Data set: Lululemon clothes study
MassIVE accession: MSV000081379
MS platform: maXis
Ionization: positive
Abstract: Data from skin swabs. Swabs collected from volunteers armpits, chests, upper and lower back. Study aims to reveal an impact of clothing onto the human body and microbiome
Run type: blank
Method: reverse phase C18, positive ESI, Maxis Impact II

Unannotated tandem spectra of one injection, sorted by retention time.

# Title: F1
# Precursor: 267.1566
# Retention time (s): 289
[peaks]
101.0575 (240)
119.0859 (280)
121.0652 (210)
145.9876 (60)
166.1180 (190)
184.0734 (310)
196.1397 (450)
199.0623 (160)
203.1374 (320)
223.0870 (370)
233.1323 (220)
249.0517 (200)
249.1466 (230)
249.1775 (150)
251.1682 (260)
267.1568 (1000)

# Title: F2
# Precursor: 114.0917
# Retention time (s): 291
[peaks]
112.9857 (149)
114.0168 (195)
114.0551 (132)
114.0911 (1000)

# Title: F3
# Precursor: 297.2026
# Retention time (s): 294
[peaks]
109.0636 (281)
113.0573 (272)
121.0650 (298)
123.1047 (281)
133.0607 (281)
142.0774 (324)
151.1330 (246)
167.1357 (263)
173.1306 (246)
174.0883 (377)
197.0469 (272)
218.1234 (246)
219.1098 (281)
237.0914 (254)
246.1027 (307)
251.2466 (237)
253.1758 (237)
261.1262 (237)
268.1215 (281)
279.2084 (272)
280.2303 (237)
297.2032 (1000)

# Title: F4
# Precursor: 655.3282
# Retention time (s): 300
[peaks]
157.0911 (201)
184.0677 (231)
184.0777 (207)
203.1544 (189)
217.1660 (225)
219.1367 (219)
277.2221 (201)
284.1202 (183)
325.1933 (201)
350.1988 (254)
359.1397 (183)
380.2006 (189)
397.2162 (195)
417.1466 (219)
440.2266 (213)
451.2420 (249)
545.2004 (201)
572.6849 (195)
638.3110 (195)
639.3428 (219)
653.3522 (213)
655.3281 (1000)

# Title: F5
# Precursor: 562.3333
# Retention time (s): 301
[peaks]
109.1034 (440)
125.0959 (453)
149.0984 (747)
155.0759 (600)
158.0911 (493)
192.1054 (533)
217.1442 (586)
225.1279 (440)
227.1716 (480)
277.1147 (480)
293.2080 (453)
321.2372 (453)
329.2063 (453)
369.2243 (867)
378.1996 (493)
387.2366 (1000)
397.2202 (480)
529.3311 (907)
542.3087 (520)
543.3630 (507)
547.3400 (613)
559.2705 (586)

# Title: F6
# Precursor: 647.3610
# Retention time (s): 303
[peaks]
117.1082 (255)
179.0667 (248)
199.0909 (234)
227.1249 (1000)
254.1411 (234)
260.2057 (277)
289.0937 (241)
308.2301 (270)
415.2324 (475)
420.3140 (270)
433.2608 (284)
441.2489 (716)
457.2445 (234)
459.2654 (511)
460.2347 (234)
462.2235 (262)
474.3459 (255)
479.2336 (234)
611.3273 (482)
630.3550 (248)
631.4282 (319)
644.3949 (340)

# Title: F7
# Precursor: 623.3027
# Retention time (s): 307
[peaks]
162.0876 (122)
178.1324 (125)
209.0821 (156)
217.1429 (125)
221.1226 (122)
227.1256 (132)
237.1238 (118)
287.1971 (118)
301.0937 (111)
331.2225 (111)
350.2126 (111)
351.2026 (115)
409.1408 (111)
418.1648 (139)
435.2016 (115)
505.2418 (118)
539.3489 (115)
605.3162 (122)
605.3505 (118)
607.3807 (115)
621.3746 (174)
623.3012 (1000)

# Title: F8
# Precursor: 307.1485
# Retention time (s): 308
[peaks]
115.1145 (193)
119.0905 (240)
125.0952 (267)
153.0738 (227)
153.0935 (207)
171.1041 (207)
173.1521 (207)
178.1270 (180)
189.0493 (200)
189.1100 (240)
190.1180 (287)
199.0611 (233)
210.1396 (173)
222.1038 (213)
227.0600 (287)
229.1543 (273)
245.0657 (200)
247.1199 (187)
263.0768 (320)
277.1018 (233)
304.8685 (227)
307.1465 (1000)

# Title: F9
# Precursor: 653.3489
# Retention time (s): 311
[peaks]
93.0701 (425)
201.1293 (284)
209.1131 (321)
228.1003 (291)
241.1611 (284)
267.1264 (299)
276.1445 (261)
291.1591 (328)
293.2101 (351)
305.0910 (254)
341.1958 (246)
378.2271 (246)
393.2210 (246)
437.1955 (284)
469.2971 (239)
493.2277 (343)
495.2554 (239)
637.3996 (269)
650.3772 (254)
651.3409 (485)
651.4249 (276)
653.3499 (1000)

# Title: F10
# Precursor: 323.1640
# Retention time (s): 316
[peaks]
119.0884 (117)
120.0597 (67)
129.0733 (69)
133.0644 (90)
141.0842 (69)
147.0559 (75)
176.0804 (127)
177.0577 (71)
177.0933 (135)
189.0909 (123)
230.1082 (71)
235.1777 (77)
243.1005 (133)
259.1705 (94)
260.1705 (71)
266.0867 (71)
269.1117 (98)
281.1208 (115)
290.1309 (69)
321.1738 (75)
321.2701 (73)
323.1653 (1000)

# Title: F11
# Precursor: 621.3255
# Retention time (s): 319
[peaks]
95.0867 (193)
124.0861 (211)
149.0939 (205)
153.0937 (199)
158.0890 (216)
189.1611 (234)
212.1858 (216)
219.1667 (257)
225.1139 (269)
233.0295 (211)
245.1501 (193)
259.1756 (251)
301.1112 (205)
382.2663 (292)
475.2314 (222)
549.3341 (193)
570.3154 (199)
601.3398 (234)
616.3664 (222)
619.2744 (199)
619.3874 (421)
621.3247 (1000)

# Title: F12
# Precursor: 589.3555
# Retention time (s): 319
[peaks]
97.1041 (346)
167.1025 (556)
185.1192 (368)
189.1133 (398)
203.1229 (368)
219.0909 (316)
227.1285 (669)
228.1302 (398)
241.1368 (353)
246.1452 (361)
259.1570 (654)
331.2148 (384)
367.1853 (436)
415.2370 (519)
429.2458 (639)
537.3114 (481)
555.3024 (346)
571.3457 (1000)
572.3521 (428)
574.3447 (331)
587.3163 (331)
589.3520 (444)

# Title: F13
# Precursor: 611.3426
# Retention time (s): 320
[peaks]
97.0286 (171)
97.1071 (140)
123.0808 (135)
152.0259 (144)
179.1010 (176)
229.1541 (171)
242.1455 (140)
243.1361 (176)
257.1433 (149)
270.1707 (135)
295.1447 (153)
319.0958 (171)
387.1953 (140)
447.3379 (144)
467.1639 (144)
467.2285 (140)
469.1935 (144)
499.1808 (162)
513.2587 (149)
609.3484 (198)
609.7728 (153)
611.3371 (1000)

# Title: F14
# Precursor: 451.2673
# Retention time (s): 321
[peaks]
93.0700 (240)
107.1115 (210)
143.1074 (180)
151.0771 (162)
163.0701 (156)
166.0617 (174)
191.1435 (150)
194.1314 (186)
223.1378 (192)
226.1704 (156)
235.1345 (156)
254.2106 (156)
263.1665 (730)
267.1539 (251)
301.1833 (204)
303.1669 (204)
405.1302 (240)
421.0853 (168)
437.2237 (192)
449.2015 (186)
449.2595 (192)
451.2652 (1000)

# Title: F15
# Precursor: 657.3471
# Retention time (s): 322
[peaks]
125.0038 (328)
140.1050 (306)
197.0111 (291)
223.0277 (276)
227.1270 (552)
229.1030 (276)
251.7526 (291)
280.1566 (276)
319.2738 (269)
337.1021 (866)
338.1081 (1000)
339.1109 (470)
340.1129 (358)
341.1108 (448)
398.2572 (261)
415.2307 (492)
453.2343 (261)
468.2666 (269)
469.2440 (418)
470.2515 (358)
515.8110 (261)
655.3198 (291)

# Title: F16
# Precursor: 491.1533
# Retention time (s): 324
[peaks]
105.0335 (156)
106.0385 (26)
149.0604 (217)
150.0625 (38)
160.9922 (60)
179.0019 (50)
188.0665 (21)
197.0113 (59)
215.0226 (36)
273.0737 (29)
281.0803 (21)
285.0625 (45)
327.0565 (23)
334.0959 (1000)
335.1001 (148)
336.0975 (59)
371.0823 (62)
372.0766 (29)
389.0902 (33)
475.1059 (118)
476.1131 (31)

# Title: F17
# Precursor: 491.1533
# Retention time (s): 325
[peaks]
105.0340 (192)
149.0592 (401)
150.0626 (83)
160.9917 (120)
172.0815 (76)
197.0145 (78)
267.0500 (97)
275.0660 (81)
285.0615 (95)
293.2007 (91)
296.9329 (81)
299.1952 (74)
334.0969 (1000)
335.0959 (279)
336.0883 (147)
371.0793 (196)
372.0777 (87)
389.0892 (240)
465.6790 (74)
475.1060 (167)
475.2215 (78)
489.2778 (87)

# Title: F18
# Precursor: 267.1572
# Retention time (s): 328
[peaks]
95.0825 (126)
101.0594 (150)
123.0827 (204)
139.1727 (36)
151.1160 (174)
164.1473 (90)
191.1046 (168)
194.0898 (258)
205.0347 (192)
229.0331 (138)
231.0599 (156)
233.1533 (234)
237.2029 (120)
249.1488 (150)
249.1897 (150)
250.1778 (174)
251.1174 (138)
265.1819 (180)
267.1572 (1000)

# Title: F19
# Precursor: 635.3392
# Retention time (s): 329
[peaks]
97.1029 (83)
103.0409 (75)
163.1067 (88)
181.1183 (85)
183.0639 (85)
195.1123 (75)
215.1237 (78)
249.1094 (201)
275.1649 (75)
291.1476 (78)
308.1658 (78)
311.2007 (75)
327.1816 (80)
337.1017 (201)
339.2530 (98)
349.1963 (83)
409.2021 (95)
444.1999 (83)
475.2274 (108)
505.4861 (83)
633.4465 (83)
635.3366 (1000)

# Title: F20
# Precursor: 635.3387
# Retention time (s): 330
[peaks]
99.0416 (106)
159.1160 (103)
165.1259 (112)
175.0672 (95)
175.1147 (124)
184.0759 (103)
225.0631 (115)
265.2078 (101)
321.1974 (112)
354.2947 (95)
365.7094 (118)
396.1884 (101)
409.2191 (178)
411.2119 (95)
427.2776 (112)
544.3955 (118)
565.2878 (95)
612.6072 (109)
633.2568 (98)
633.3428 (98)
633.3605 (121)
635.3418 (1000)

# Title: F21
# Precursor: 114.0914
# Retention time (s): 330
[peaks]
95.0883 (248)
114.0926 (1000)

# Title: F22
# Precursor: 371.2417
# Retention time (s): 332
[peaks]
79.0556 (51)
93.0730 (65)
97.1012 (69)
109.1002 (54)
110.0582 (56)
125.1084 (52)
127.1088 (90)
135.0642 (58)
135.1221 (51)
137.0550 (61)
137.1342 (58)
168.1055 (58)
171.1056 (94)
173.1205 (54)
177.1634 (56)
189.1102 (143)
227.1027 (58)
228.1333 (60)
302.1172 (52)
311.2121 (61)
342.1882 (83)
371.2434 (1000)

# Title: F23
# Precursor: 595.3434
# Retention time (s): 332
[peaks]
115.1187 (159)
127.0718 (192)
139.0861 (145)
169.0933 (145)
186.0838 (196)
190.1316 (173)
211.1424 (154)
217.1720 (150)
251.1526 (140)
276.1278 (150)
283.1679 (154)
310.2046 (154)
369.1381 (150)
373.2165 (150)
391.2144 (159)
399.2314 (145)
405.2612 (285)
477.3339 (159)
498.5224 (154)
593.3297 (388)
593.3748 (257)
595.3410 (1000)

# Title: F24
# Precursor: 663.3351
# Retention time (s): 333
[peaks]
107.0891 (72)
125.1109 (72)
198.1339 (74)
212.1540 (80)
226.1409 (83)
229.1184 (74)
249.1074 (220)
263.1631 (87)
269.1901 (76)
295.1797 (80)
306.1952 (78)
314.2096 (76)
425.2688 (113)
437.2183 (126)
454.2660 (113)
457.3173 (78)
475.2291 (141)
517.2671 (83)
660.3724 (161)
661.3286 (102)
661.4563 (80)
663.3350 (1000)

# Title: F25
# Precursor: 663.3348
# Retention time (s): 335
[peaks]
107.0869 (137)
109.0869 (120)
177.1371 (125)
201.1276 (129)
209.1507 (125)
229.1514 (125)
243.1353 (149)
251.1150 (141)
261.1638 (145)
299.1584 (158)
357.1656 (125)
397.2131 (149)
405.2726 (125)
424.2753 (125)
437.2186 (253)
443.2076 (125)
498.2652 (137)
643.4396 (170)
657.2838 (125)
661.3564 (232)
661.3960 (274)
663.3341 (1000)

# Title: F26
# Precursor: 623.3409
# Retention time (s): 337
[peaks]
139.1189 (151)
149.0886 (169)
175.1050 (151)
175.1299 (209)
177.1129 (138)
211.1393 (156)
227.1265 (173)
259.0691 (142)
275.2117 (164)
283.1475 (142)
337.1100 (151)
363.1664 (156)
409.2233 (142)
413.2590 (164)
435.2358 (378)
437.2021 (284)
451.3520 (142)
521.2430 (164)
545.2979 (151)
553.2322 (147)
621.3312 (200)
623.3396 (1000)

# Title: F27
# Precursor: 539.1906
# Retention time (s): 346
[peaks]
133.0971 (79)
137.0898 (74)
147.1158 (77)
163.1106 (144)
166.0896 (98)
174.1253 (74)
184.0220 (91)
216.1302 (77)
237.1141 (77)
248.1378 (74)
260.1696 (95)
270.0721 (81)
301.0826 (86)
302.0544 (81)
347.2532 (84)
348.1163 (79)
359.6567 (81)
361.2333 (81)
441.2464 (74)
537.2969 (100)
537.4000 (86)
539.1869 (1000)

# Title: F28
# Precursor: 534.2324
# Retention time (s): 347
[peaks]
105.0316 (218)
149.0569 (373)
167.0406 (268)
183.0830 (275)
193.0864 (310)
223.1255 (239)
239.1223 (268)
245.0668 (416)
280.2495 (239)
281.2004 (211)
303.2011 (246)
307.1171 (1000)
347.2170 (620)
351.1458 (296)
377.2356 (253)
381.1290 (246)
412.6841 (253)
415.2003 (239)
473.2477 (225)
501.3269 (331)
531.3647 (331)
532.3635 (225)

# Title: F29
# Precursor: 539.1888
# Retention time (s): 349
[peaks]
96.0892 (155)
109.0659 (206)
141.0942 (155)
150.1019 (196)
163.0445 (144)
165.0903 (191)
187.1092 (186)
193.0146 (165)
223.1316 (175)
227.1324 (165)
227.1407 (155)
235.1740 (144)
245.1324 (170)
253.2238 (165)
281.1939 (180)
283.1140 (155)
293.1602 (155)
309.2440 (160)
394.2647 (160)
502.3131 (150)
537.3224 (273)
539.1876 (1000)

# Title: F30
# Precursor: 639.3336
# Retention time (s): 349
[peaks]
109.0638 (278)
153.0859 (304)
181.1294 (296)
189.1086 (356)
201.1610 (365)
225.1199 (287)
227.1376 (287)
241.1639 (287)
283.1676 (330)
291.0296 (322)
309.1705 (296)
323.2122 (374)
331.1877 (339)
374.0014 (287)
384.2107 (296)
451.2268 (426)
592.4152 (313)
629.7962 (287)
636.3656 (383)
637.3049 (452)
637.3529 (748)
639.3356 (1000)
